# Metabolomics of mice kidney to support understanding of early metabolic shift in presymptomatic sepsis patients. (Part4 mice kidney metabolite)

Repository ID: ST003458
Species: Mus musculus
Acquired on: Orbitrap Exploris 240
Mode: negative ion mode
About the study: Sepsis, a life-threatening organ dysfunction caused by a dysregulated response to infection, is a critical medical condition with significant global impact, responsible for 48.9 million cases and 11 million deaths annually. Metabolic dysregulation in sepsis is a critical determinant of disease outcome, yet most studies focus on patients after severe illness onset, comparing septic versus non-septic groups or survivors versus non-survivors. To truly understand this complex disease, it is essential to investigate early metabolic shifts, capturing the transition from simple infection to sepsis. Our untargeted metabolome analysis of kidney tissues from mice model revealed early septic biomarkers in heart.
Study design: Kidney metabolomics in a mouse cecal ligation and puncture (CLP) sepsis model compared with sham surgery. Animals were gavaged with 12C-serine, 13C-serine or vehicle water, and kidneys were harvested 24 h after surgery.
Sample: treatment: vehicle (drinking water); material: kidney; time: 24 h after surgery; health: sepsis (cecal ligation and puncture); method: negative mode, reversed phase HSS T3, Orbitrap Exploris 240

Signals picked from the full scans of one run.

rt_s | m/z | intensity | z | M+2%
528 | 703.165 | 8.8e4 | - | -
529 | 410.299 | 5.3e5 | - | -
529 | 541.264 | 4.0e5 | 1 | -
529 | 913.587 | 3.9e5 | 1 | -
529 | 456.304 | 3.6e5 | - | -
529 | 132.868 | 3.5e5 | - | -
529 | 134.865 | 3.1e5 | - | -
529 | 496.284 | 3.0e5 | - | -
529 | 598.239 | 2.7e5 | - | -
529 | 91.626 | 2.6e5 | - | -
529 | 523.289 | 2.5e5 | 1 | -
529 | 737.497 | 2.3e5 | - | -
529 | 553.211 | 2.3e5 | - | -
529 | 118.993 | 2.2e5 | - | -
529 | 530.205 | 2.1e5 | 1 | -
529 | 620.222 | 2.0e5 | 1 | -
529 | 403.953 | 1.9e5 | 1 | -
529 | 906.540 | 1.9e5 | - | -
529 | 110.976 | 1.8e5 | - | -
529 | 709.466 | 1.8e5 | - | -
529 | 572.147 | 1.8e5 | - | -
529 | 265.148 | 1.7e5 | - | -
529 | 469.264 | 1.6e5 | - | -
529 | 574.145 | 1.5e5 | - | -
529 | 93.957 | 1.5e5 | - | -
529 | 669.162 | 1.3e5 | - | -
529 | 131.944 | 1.2e5 | - | -
529 | 555.195 | 1.1e5 | - | -
529 | 551.197 | 1.1e5 | - | -
529 | 833.539 | 1.1e5 | - | -
529 | 611.156 | 1.0e5 | - | -
529 | 935.512 | 1.0e5 | - | -
529 | 881.578 | 9.6e4 | - | -
529 | 509.235 | 8.9e4 | - | -
529 | 629.220 | 8.7e4 | - | -
529 | 114.329 | 8.4e4 | - | -
529 | 444.879 | 7.3e4 | - | -
529 | 94.068 | 7.3e4 | - | -
529 | 203.074 | 7.3e4 | - | -
529 | 625.223 | 5.3e5 | 1 | 31
529 | 421.226 | 3.0e5 | 1 | -
529 | 565.239 | 2.2e5 | 1 | -
529 | 624.215 | 2.2e5 | - | -
529 | 609.251 | 2.1e5 | - | -
529 | 188.942 | 2.0e5 | - | -
529 | 232.931 | 2.0e5 | - | -
529 | 455.188 | 1.7e5 | - | -
529 | 203.087 | 1.6e5 | - | -
529 | 725.148 | 1.4e5 | 3 | -
529 | 936.517 | 1.3e5 | - | -
529 | 495.266 | 1.2e5 | - | -
529 | 390.906 | 1.0e5 | - | -
529 | 229.937 | 1.0e5 | - | -
529 | 217.952 | 9.3e4 | - | -
529 | 726.149 | 6.9e4 | - | -
529 | 141.936 | 6.7e4 | - | -
530 | 394.152 | 1.7e5 | - | -
530 | 445.149 | 1.4e5 | - | -
530 | 761.198 | 1.3e5 | - | -
530 | 393.250 | 1.2e5 | - | -
530 | 677.238 | 9.7e4 | - | -
530 | 683.256 | 9.4e4 | - | -
530 | 561.174 | 8.1e4 | - | -
531 | 548.196 | 2.5e5 | - | -
531 | 367.906 | 1.1e5 | - | -
531 | 436.132 | 1.7e5 | - | -
531 | 446.161 | 1.6e5 | - | -
531 | 300.067 | 1.2e5 | - | -
534 | 279.164 | 1.3e5 | - | -
536 | 119.908 | 3.7e5 | - | -
536 | 219.951 | 1.1e5 | - | -
536 | 513.959 | 8.7e4 | - | -
536 | 525.087 | 8.2e4 | - | -
537 | 101.934 | 4.2e5 | - | -
537 | 544.998 | 2.0e5 | 1 | -
537 | 447.144 | 1.2e5 | 1 | -
537 | 511.963 | 8.8e4 | - | -
537 | 530.024 | 8.6e4 | - | -
537 | 600.007 | 8.4e4 | - | -
537 | 457.099 | 8.0e4 | - | -
537 | 379.156 | 3.3e5 | 1 | -
537 | 593.074 | 8.0e4 | - | -
538 | 396.146 | 8.4e4 | - | -
539 | 223.901 | 9.9e4 | - | -
543 | 398.072 | 1.1e5 | - | -
544 | 408.101 | 2.2e5 | - | -
544 | 418.130 | 1.7e5 | - | -
544 | 400.069 | 6.9e4 | - | -
545 | 482.137 | 1.0e5 | - | -
545 | 393.249 | 4.5e5 | 1 | -
545 | 495.115 | 3.1e5 | 1 | 33
545 | 459.138 | 2.7e5 | 1 | -
545 | 514.148 | 1.5e5 | - | -
545 | 550.126 | 8.8e4 | - | -
546 | 510.083 | 6.7e4 | - | -
547 | 116.929 | 2.9e5 | - | -
547 | 130.937 | 2.0e5 | - | -
549 | 443.332 | 3.0e5 | 1 | -
549 | 532.220 | 1.5e5 | 1 | 29
549 | 522.192 | 7.1e4 | - | -
549 | 489.214 | 1.8e5 | - | -
549 | 542.249 | 1.8e5 | 1 | -
549 | 557.202 | 1.3e5 | - | -
549 | 506.204 | 8.9e4 | - | -
556 | 510.132 | 9.9e4 | - | -
556 | 520.161 | 8.6e4 | - | -
556 | 480.103 | 7.7e4 | - | -
556 | 101.934 | 5.4e5 | - | -
556 | 408.101 | 3.4e5 | 1 | 37
556 | 421.078 | 1.6e5 | 1 | 42
556 | 373.204 | 1.2e5 | - | -
556 | 418.129 | 1.2e5 | - | -
556 | 430.130 | 1.1e5 | - | -
556 | 436.046 | 7.4e4 | - | -
556 | 431.107 | 6.8e4 | - | -
557 | 709.991 | 9.5e4 | - | -
557 | 619.289 | 6.7e4 | - | -
558 | 250.145 | 8.4e4 | - | -
559 | 371.291 | 6.7e4 | - | -
560 | 485.279 | 4.6e5 | 1 | -
561 | 462.805 | 6.8e4 | - | -
564 | 361.166 | 7.9e4 | - | -
564 | 529.305 | 2.6e5 | 1 | -
564 | 544.269 | 1.9e5 | 1 | -
565 | 393.172 | 3.5e5 | 1 | -
565 | 471.115 | 1.0e5 | - | -
565 | 539.102 | 9.2e4 | - | -
565 | 410.162 | 8.9e4 | - | -
565 | 607.089 | 7.6e4 | - | -
566 | 461.159 | 1.0e5 | - | -
566 | 222.950 | 9.6e4 | - | -
567 | 492.195 | 9.5e4 | - | -
568 | 482.166 | 9.8e4 | - | -
569 | 573.332 | 2.0e5 | 1 | -
572 | 617.358 | 1.1e5 | 1 | -
573 | 223.902 | 1.3e5 | - | -
574 | 661.384 | 7.6e4 | - | -
577 | 119.908 | 4.2e5 | - | -
585 | 223.901 | 1.1e5 | - | -
587 | 201.859 | 7.6e4 | - | -
592 | 462.878 | 8.0e4 | - | -
595 | 337.206 | 3.5e5 | 1 | -
595 | 145.942 | 6.8e4 | - | -
597 | 223.901 | 1.0e5 | - | -
599 | 612.331 | 3.8e5 | 1 | -
599 | 606.039 | 4.1e5 | 1 | 28
599 | 596.010 | 2.2e5 | 1 | 58
601 | 407.187 | 1.7e5 | 1 | -
601 | 223.901 | 9.9e4 | - | -
601 | 524.279 | 7.8e4 | - | -
601 | 588.331 | 3.5e5 | 1 | -
602 | 632.318 | 7.5e4 | - | -
603 | 341.076 | 2.1e5 | - | -
603 | 390.099 | 7.5e4 | - | -
604 | 500.279 | 2.2e5 | 1 | -
604 | 318.070 | 9.7e4 | - | -
604 | 299.096 | 8.5e4 | - | -
606 | 119.908 | 4.0e5 | - | -
606 | 115.921 | 3.6e5 | - | -
612 | 223.901 | 1.1e5 | - | -
614 | 381.232 | 3.0e5 | 1 | -
616 | 397.139 | 8.1e4 | - | -
616 | 119.908 | 4.1e5 | - | -
616 | 115.921 | 3.1e5 | - | -
626 | 425.258 | 1.5e5 | - | -
628 | 223.901 | 1.1e5 | - | -
633 | 469.284 | 1.0e5 | 1 | -
639 | 426.103 | 8.7e4 | - | -
640 | 436.132 | 8.0e4 | - | -
647 | 321.211 | 7.4e4 | - | -
654 | 219.951 | 1.3e5 | - | -
657 | 119.908 | 4.1e5 | - | -
657 | 115.921 | 3.2e5 | - | -
657 | 223.901 | 1.2e5 | - | -
662 | 223.901 | 1.2e5 | - | -
665 | 566.346 | 7.5e4 | - | -
666 | 201.859 | 7.9e4 | - | -
667 | 223.901 | 1.1e5 | - | -
674 | 223.901 | 1.0e5 | - | -
680 | 304.915 | 7.1e4 | - | -
690 | 223.901 | 1.3e5 | - | -
697 | 119.908 | 4.5e5 | - | -
697 | 199.851 | 1.1e5 | - | -
700 | 223.901 | 1.0e5 | - | -
700 | 102.934 | 9.9e4 | - | -
702 | 175.962 | 6.9e4 | - | -
705 | 680.057 | 7.6e4 | - | -
708 | 223.901 | 1.1e5 | - | -
713 | 219.951 | 1.2e5 | - | -
724 | 356.129 | 8.4e4 | - | -
731 | 219.951 | 1.1e5 | - | -
733 | 131.952 | 1.2e5 | - | -
737 | 223.901 | 1.2e5 | - | -
737 | 227.796 | 8.4e4 | - | -
737 | 229.862 | 7.4e4 | - | -
737 | 304.915 | 7.0e4 | - | -
738 | 219.951 | 1.1e5 | - | -
743 | 223.901 | 1.1e5 | - | -
745 | 464.163 | 1.5e5 | 1 | 32
745 | 474.192 | 1.0e5 | - | -
